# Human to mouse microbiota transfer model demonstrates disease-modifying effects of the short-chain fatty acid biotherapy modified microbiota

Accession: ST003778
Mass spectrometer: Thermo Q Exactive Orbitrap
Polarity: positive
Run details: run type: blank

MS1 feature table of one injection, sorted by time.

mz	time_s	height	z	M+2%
212.0580	957	2.1e5	-	-
340.3253	957	2.0e5	-	-
644.7081	957	1.5e5	-	-
398.3253	957	1.2e5	-	-
746.6604	957	8.7e4	-	-
268.1909	958	1.0e5	-	-
136.9465	958	8.9e4	-	-
416.2390	959	1.0e5	-	-
253.0517	960	9.6e4	-	-
340.7837	960	9.2e4	-	-
357.2832	960	9.1e4	-	-
782.6212	960	1.4e5	-	-
284.8381	960	1.3e5	-	-
178.1231	960	1.0e5	-	-
150.0553	961	1.1e5	-	-
340.3158	962	1.5e5	-	-
204.1245	962	1.5e5	-	-
453.2780	962	1.2e5	-	-
242.1867	962	1.2e5	-	-
222.1358	963	2.0e5	-	-
152.1278	963	9.9e4	-	-
235.1185	963	8.9e4	-	-
203.1072	965	9.8e4	-	-
160.8946	965	8.7e4	-	-
226.1919	966	1.9e5	-	-
143.1547	966	1.8e5	-	-
702.4970	966	1.0e5	-	-
199.1282	966	9.5e4	-	-
238.1442	966	9.2e4	-	-
265.2394	967	1.2e5	-	-
160.1812	967	1.2e5	-	-
561.7245	967	1.0e5	-	-
127.0869	967	1.0e5	-	-
340.2045	967	1.0e5	-	-
132.0771	967	9.2e4	-	-
493.2464	968	1.7e5	-	-
129.1025	968	8.7e4	-	-
122.5475	969	1.3e5	-	-
218.1868	969	1.1e5	-	-
413.7916	969	9.4e4	-	-
200.9211	969	8.8e4	-	-
102.0340	970	1.1e5	-	-
844.6183	970	1.0e5	-	-
266.1368	970	9.0e4	-	-
270.1817	971	1.4e5	-	-
270.0831	971	1.4e5	-	-
308.2186	971	9.9e4	-	-
324.2284	971	8.7e4	-	-
210.1496	972	1.4e5	-	-
492.2513	973	3.6e5	-	-
149.1178	973	1.5e5	-	-
113.0713	973	1.0e5	-	-
742.6592	973	9.7e4	-	-
111.0555	974	1.2e5	-	-
104.1072	974	1.1e5	-	-
220.1338	974	9.9e4	-	-
122.9457	975	1.7e5	-	-
340.3288	975	1.7e5	-	-
364.0052	975	1.1e5	-	-
255.2187	975	1.0e5	-	-
146.1596	975	9.7e4	-	-
226.1194	975	9.4e4	-	-
724.6821	975	9.0e4	-	-
262.8564	976	1.9e5	-	-
327.0513	976	1.7e5	-	-
176.8457	976	1.4e5	-	-
212.0564	976	1.0e5	-	-
161.9053	977	1.5e5	-	-
360.7397	978	1.6e5	-	-
250.0376	978	1.1e5	-	-
197.1292	978	9.6e4	-	-
560.7266	979	2.9e5	-	-
321.0952	979	1.2e5	-	-
662.6815	980	1.9e5	-	-
860.5932	980	1.5e5	-	-
562.7258	980	1.1e5	-	-
462.3515	980	1.1e5	-	-
235.9038	980	1.0e5	-	-
425.2057	980	9.4e4	-	-
454.3815	980	9.4e4	-	-
318.8123	981	1.3e5	-	-
644.7086	981	1.2e5	-	-
268.1907	981	9.8e4	-	-
287.0018	982	1.8e5	-	-
277.7313	982	1.3e5	-	-
676.6567	983	3.2e5	-	-
300.7062	983	1.6e5	-	-
333.1469	984	3.2e5	-	-
193.1424	984	2.5e5	-	-
176.8501	984	2.4e5	-	-
189.1797	984	2.4e5	-	-
94.9232	984	1.6e5	-	-
94.9182	984	1.5e5	-	-
878.5661	984	1.3e5	-	-
493.3018	984	1.3e5	-	-
232.0409	984	9.9e4	-	-
679.4516	984	9.2e4	-	-
152.1281	985	9.7e4	-	-
236.8388	985	9.3e4	-	-
332.2582	985	9.3e4	-	-
